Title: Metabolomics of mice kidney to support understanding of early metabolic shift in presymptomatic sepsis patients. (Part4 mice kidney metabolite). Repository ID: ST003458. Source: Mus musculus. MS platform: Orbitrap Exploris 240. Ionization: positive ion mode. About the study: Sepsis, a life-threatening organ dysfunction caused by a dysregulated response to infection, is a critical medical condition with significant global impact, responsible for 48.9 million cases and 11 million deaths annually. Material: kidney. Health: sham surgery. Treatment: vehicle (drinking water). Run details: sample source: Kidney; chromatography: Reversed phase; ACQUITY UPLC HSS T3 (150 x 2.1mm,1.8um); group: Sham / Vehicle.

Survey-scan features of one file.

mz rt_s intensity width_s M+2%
153.066 303 1.1e6 3 -
471.220 303 1.0e6 3 -
515.192 303 7.9e5 3 -
575.125 303 6.9e5 3 -
359.241 303 5.5e5 3 -
276.144 303 5.0e5 3 -
369.013 303 3.5e5 3 -
459.293 303 3.4e5 3 -
187.108 303 2.7e5 3 -
386.725 303 2.5e5 3 -
129.055 304 5.9e5 2 -
138.043 304 4.5e5 3 -
460.288 304 3.8e5 3 -
599.091 304 2.8e5 3 -
317.182 304 2.4e5 3 -
417.246 305 2.5e6 3 -
310.176 305 1.8e6 8 -
217.118 305 7.8e5 3 -
388.256 305 7.5e5 3 -
442.769 305 7.2e5 3 -
375.235 305 4.3e5 3 -
502.786 305 4.3e5 2 -
416.005 305 4.0e5 3 -
516.801 305 2.4e5 3 -
388.154 305 1.5e6 3 -
223.118 305 1.0e6 22 -
201.123 305 6.7e5 3 -
316.187 305 4.5e5 3 -
274.176 305 4.0e5 3 -
345.225 305 2.7e5 3 -
466.241 306 1.2e6 3 -
342.166 306 3.6e5 2 -
423.224 306 2.5e5 3 -
225.645 306 2.4e5 3 -
286.679 307 5.6e5 3 -
572.352 307 4.3e5 3 -
269.113 307 3.8e5 3 -
222.080 307 3.7e5 3 -
374.240 307 3.5e5 3 -
411.236 307 2.8e5 3 -
488.235 307 2.8e5 3 -
284.099 307 1.5e6 3 -
189.123 307 1.2e6 3 -
331.234 307 3.8e5 3 -
306.081 307 3.6e5 3 -
490.599 307 3.2e5 3 -
403.085 307 2.8e5 3 -
199.180 307 2.7e5 10 -
302.135 308 7.9e5 3 -
284.124 308 7.8e5 3 -
342.127 308 5.4e5 3 -
331.198 308 4.5e5 3 -
320.145 308 4.1e5 3 -
267.097 308 3.1e5 3 -
80.049 309 6.5e5 107 -
430.230 309 6.1e5 3 -
225.121 309 4.2e5 3 -
320.170 309 2.7e5 3 -
89.060 309 1.4e6 3 -
409.220 309 1.1e6 3 6
280.129 309 8.2e5 3 -
353.553 309 4.1e5 3 -
173.078 309 4.0e5 3 -
588.310 309 3.5e5 3 -
368.147 309 3.3e5 3 -
241.118 309 3.2e5 3 -
529.825 309 3.0e5 3 -
246.145 309 2.9e5 3 -
168.123 309 2.8e5 3 -
133.086 309 2.7e5 3 -
187.144 309 2.5e5 3 -
346.091 310 3.9e5 3 -
394.225 310 3.4e5 3 -
533.293 310 2.8e5 3 -
362.156 311 2.9e5 3 -
357.250 311 2.7e5 3 -
293.113 311 2.4e5 3 -
275.075 311 7.4e5 3 -
499.288 311 6.9e5 3 -
90.055 311 5.2e5 3 -
444.260 311 5.2e5 3 -
345.213 311 4.0e5 3 -
409.243 311 3.4e5 3 -
114.055 311 2.9e5 3 -
276.155 311 2.6e5 3 -
236.128 311 2.4e5 10 -
487.299 312 2.1e6 3 6
253.118 312 1.2e6 3 -
243.183 312 9.1e5 3 -
308.159 312 4.3e5 3 -
485.359 312 3.9e5 3 -
519.278 312 3.5e5 3 -
400.201 313 2.7e6 3 -
359.240 313 8.0e5 3 -
99.044 313 7.2e5 3 -
799.395 313 3.5e5 3 -
287.171 313 3.2e5 3 -
556.309 313 1.8e6 3 -
373.185 313 9.9e5 3 -
244.191 313 8.3e5 3 -
555.253 313 3.2e5 3 -
310.140 314 1.2e6 3 -
208.133 314 1.1e6 5 -
389.251 314 3.7e5 3 -
486.304 314 2.5e5 3 -
144.065 315 8.1e5 2 -
211.105 315 7.2e5 3 -
488.283 315 2.6e5 3 -
72.081 316 1.2e6 3 -
69.033 316 1.1e6 3 -
120.065 316 7.3e5 2 -
424.199 316 6.8e5 3 -
560.305 316 4.0e5 3 -
288.144 316 3.9e5 3 -
549.617 316 3.7e5 3 -
152.057 316 2.9e5 3 -
402.271 316 2.5e5 3 -
241.116 316 1.3e6 3 -
201.123 316 5.4e5 3 -
357.213 316 5.0e5 3 -
553.298 316 5.0e5 3 -
283.129 316 4.8e5 3 -
260.161 316 4.5e5 3 -
455.748 317 1.4e6 3 -
365.222 317 6.7e5 3 -
334.186 317 2.5e5 3 -
260.197 318 2.3e6 3 -
462.269 318 5.1e5 3 -
245.100 318 4.6e5 22 -
578.628 318 3.4e5 3 -
253.118 318 1.3e6 3 -
464.235 318 7.6e5 3 -
346.197 318 7.4e5 3 -
344.703 318 2.4e5 3 -
235.111 319 1.0e6 3 -
365.128 319 8.3e5 3 -
533.236 319 7.5e5 3 -
580.349 319 7.2e5 3 -
132.102 319 7.0e5 3 -
387.271 319 2.9e5 3 -
118.086 320 9.9e5 31 -
402.246 320 7.9e5 3 -
239.137 320 6.9e5 3 -
328.198 320 6.1e5 3 -
387.235 320 5.9e5 3 -
430.278 320 2.7e5 3 -
488.283 320 2.5e5 4 -
302.196 320 1.0e6 3 -
192.138 320 7.8e5 5 -
501.231 320 5.4e5 3 -
262.165 320 2.5e5 3 -
285.083 321 2.8e6 3 -
345.225 321 2.6e6 3 -
307.065 321 2.2e6 3 -
323.039 321 4.0e5 3 -
297.108 321 3.8e5 3 -
74.096 321 3.3e5 43 -
235.658 322 1.9e6 3 -
201.123 322 9.9e5 3 -
294.145 322 8.4e5 3 -
117.959 322 7.6e5 73 -
470.309 322 6.9e5 3 -
378.213 322 5.9e5 3 -
581.252 322 4.7e5 3 -
311.124 322 4.0e5 3 -
373.256 322 3.5e5 3 -
293.113 322 3.2e5 3 -
130.086 322 2.6e5 4 -
276.181 322 1.3e6 3 -
441.251 322 1.1e6 3 -
352.198 322 8.8e5 3 -
239.132 322 8.7e5 2 -
477.257 322 5.8e5 3 -
279.134 322 5.7e5 3 -
321.706 322 4.5e5 3 -
362.211 322 3.0e5 3 -
332.182 322 2.5e5 3 -
136.062 323 1.0e6 3 -
303.145 323 8.6e5 3 -
190.107 323 8.3e5 3 -
421.193 323 7.0e5 3 -
172.097 323 6.9e5 3 -
591.656 323 6.5e5 3 -
444.244 323 3.4e5 3 -
373.220 323 2.8e5 3 -
443.993 323 2.8e5 3 -
250.144 323 2.5e5 7 -
150.055 324 1.6e6 3 -
230.139 324 8.2e5 3 -
332.170 324 8.1e5 3 -
183.076 324 7.8e5 3 -
182.081 324 4.9e5 3 -
331.234 324 4.7e5 3 -
151.061 324 2.6e5 3 -
294.181 324 2.2e6 3 -
397.172 324 8.7e5 3 -
633.321 324 7.9e5 3 -
375.235 324 6.6e5 3 -
655.303 324 3.3e5 2 -
584.297 324 2.5e5 3 -
485.359 325 2.4e6 3 4
285.083 325 1.4e6 3 -
307.065 325 1.1e6 3 -
411.745 325 4.6e5 3 -
445.770 325 4.6e5 3 -
514.262 325 4.3e5 3 -
407.229 325 3.4e5 5 -
76.039 326 2.1e6 3 -
146.081 326 1.6e6 3 -
144.065 326 6.5e5 3 -
629.860 326 6.0e5 3 -
168.063 326 3.6e5 4 -
372.688 326 3.5e5 3 -
389.203 326 2.7e5 3 -
267.134 326 1.3e6 3 -
260.161 326 9.0e5 3 -
467.741 326 4.3e5 3 -
235.111 326 2.8e5 3 -
391.896 326 2.8e5 3 -
164.074 327 2.4e6 3 35
391.201 327 2.1e6 3 -
298.115 327 1.4e6 3 -
334.186 327 1.4e6 3 -
373.256 327 7.4e5 3 -
147.047 327 7.2e5 3 -
104.053 327 6.6e5 3 -
416.262 327 3.9e5 3 -
262.165 327 3.3e5 3 -
167.082 327 2.6e5 3 -
252.109 328 3.6e5 6 -
445.277 328 3.0e5 3 -
293.687 328 2.9e5 3 -
144.138 328 2.7e5 3 -
281.113 328 6.1e5 3 -
551.319 328 3.5e5 3 -
414.264 329 9.2e5 3 -
340.198 329 3.9e5 3 -
489.778 329 3.6e5 3 -
501.719 330 8.8e5 3 -
332.171 330 7.0e5 3 -
320.174 330 8.9e5 3 -
274.140 330 8.5e5 3 -
252.159 330 7.0e5 5 -
439.241 330 6.7e5 3 -
267.098 330 6.5e5 3 -
133.061 330 6.2e5 3 -
306.166 330 5.2e5 3 -
288.192 330 4.7e5 3 -
296.122 330 3.6e5 3 -
434.280 330 3.3e5 3 -
310.140 330 3.2e5 3 -
433.752 330 2.7e5 3 -
354.115 331 2.4e6 3 8
157.110 331 2.0e6 3 -
274.061 331 1.2e6 3 12
401.185 331 9.1e5 3 -
219.134 331 8.4e5 3 -
156.104 331 8.0e5 3 -
137.087 331 7.8e5 3 -
347.266 331 7.1e5 3 -
175.134 331 5.2e5 3 -
387.271 331 2.9e5 3 -
109.092 331 2.4e5 3 -
231.134 332 9.6e5 3 -
274.213 332 8.2e5 3 -
354.202 332 7.1e5 3 -
126.118 332 7.1e5 3 -
474.735 332 6.9e5 3 -
265.080 332 4.3e5 3 -
138.093 332 3.6e5 3 -
360.214 332 1.5e6 3 -
221.095 332 1.2e6 3 -
521.252 332 8.3e5 3 -
377.203 332 7.0e5 3 -
567.877 332 5.7e5 3 -
302.160 332 4.5e5 2 -
104.053 332 4.5e5 3 -
298.115 332 3.9e5 3 -
317.113 332 3.6e5 3 -
390.188 332 3.0e5 3 -
276.155 332 2.6e5 3 -
334.186 333 1.3e6 3 -
227.139 333 1.1e6 3 -
251.106 333 1.0e6 3 -
307.709 333 6.1e5 3 -
290.171 333 5.4e5 3 -
551.257 333 4.5e5 3 -
209.102 333 3.9e5 4 -
255.132 333 3.0e5 3 -
171.113 333 2.6e5 3 -
389.253 333 2.6e5 4 -
418.266 334 2.4e6 3 -
373.281 334 1.8e6 3 -
368.145 334 1.6e6 3 -
215.139 334 1.1e6 6 -
487.257 334 1.0e6 4 -
134.081 334 7.3e5 3 -
490.215 334 7.2e5 3 -
393.169 334 5.5e5 3 -
676.279 334 4.9e5 3 -
407.209 334 4.2e5 3 -
558.214 334 4.1e5 2 -
476.261 334 3.8e5 3 -
421.256 334 3.0e5 3 -
393.135 334 2.6e5 3 -
389.238 334 2.5e5 3 -
149.060 334 2.3e6 3 -
188.092 334 1.8e6 3 -
375.224 334 1.7e6 3 -
550.163 334 1.6e6 3 -
131.049 334 1.5e6 3 -
266.011 334 1.3e6 3 12
385.085 334 1.0e6 3 -
103.054 334 7.0e5 3 -
572.145 334 5.7e5 3 -
714.235 334 5.1e5 3 -
791.145 334 4.9e5 3 -
549.155 334 3.4e5 3 -
331.165 334 3.3e5 3 -
107.049 334 2.7e5 3 -
397.206 334 2.4e5 3 -
317.182 334 2.4e5 4 -
246.145 335 5.1e5 3 -
247.111 335 3.6e5 4 -
623.336 335 2.7e5 3 -
418.753 336 1.1e6 3 -
384.772 336 5.5e5 3 -
361.245 336 5.4e5 3 -
150.058 336 2.9e5 3 -
271.109 336 2.8e5 3 -
361.208 336 2.4e5 3 -
429.263 336 1.5e6 3 -
417.246 336 1.1e6 3 -
300.217 336 5.4e5 3 -
542.330 336 5.0e5 3 -
221.170 336 3.7e5 3 -
487.324 336 3.3e5 3 -
608.320 336 2.4e5 3 -
232.154 337 1.1e6 3 -
288.192 337 3.1e5 3 -
382.163 337 2.8e5 4 -
570.325 338 2.5e6 3 5
485.359 338 2.5e6 3 -
260.160 338 1.7e6 3 -
517.767 338 7.1e5 3 -
283.129 338 7.1e5 3 -
242.150 338 4.5e5 3 -
631.791 338 3.2e5 3 -
466.753 338 3.0e5 3 -
203.139 338 2.3e6 3 -
344.685 338 2.2e6 3 -
316.212 338 1.6e6 3 -
302.219 338 5.9e5 3 -
132.102 338 4.2e5 7 -
221.092 338 3.3e5 7 -
157.133 338 2.6e5 3 -
225.121 338 2.5e5 3 -
295.129 339 1.3e6 3 -
320.182 339 8.8e5 3 -
275.100 339 7.7e5 3 -
688.363 339 6.8e5 3 -
342.164 339 6.2e5 3 -
136.076 339 3.8e5 3 -
399.266 339 3.1e5 3 -
302.196 340 2.7e6 3 -
331.234 340 4.4e5 3 -
409.245 340 4.1e5 5 -
89.060 340 1.2e6 3 -
133.086 340 1.1e6 3 -
549.781 340 8.7e5 3 -
217.105 340 5.6e5 3 -
286.176 340 4.6e5 3 -
177.112 340 4.4e5 3 -
303.132 340 4.3e5 3 -
151.096 340 3.7e5 8 -
319.140 340 2.7e5 3 -
107.070 340 2.6e5 5 -
241.116 341 6.0e5 3 -
389.251 341 4.4e5 3 -
189.123 341 4.3e5 3 -
241.215 341 3.1e5 3 -
652.844 341 3.1e5 3 -
201.123 341 2.7e5 3 -
401.287 341 2.6e5 3 -
494.746 342 2.5e6 3 -
377.146 342 1.6e6 3 -
137.046 342 5.8e5 3 -
251.077 342 5.6e5 3 -
324.156 342 5.0e5 3 -
292.133 342 3.7e5 3 -
415.159 342 3.0e5 3 -
273.127 342 3.0e5 3 -
273.059 342 2.7e5 3 -
100.076 342 7.8e5 3 -
437.251 342 3.6e5 3 -
347.680 342 2.6e5 3 -
118.086 343 9.5e5 13 -
543.278 343 6.4e5 3 -
407.193 343 3.4e5 3 -
817.405 343 3.0e5 3 -
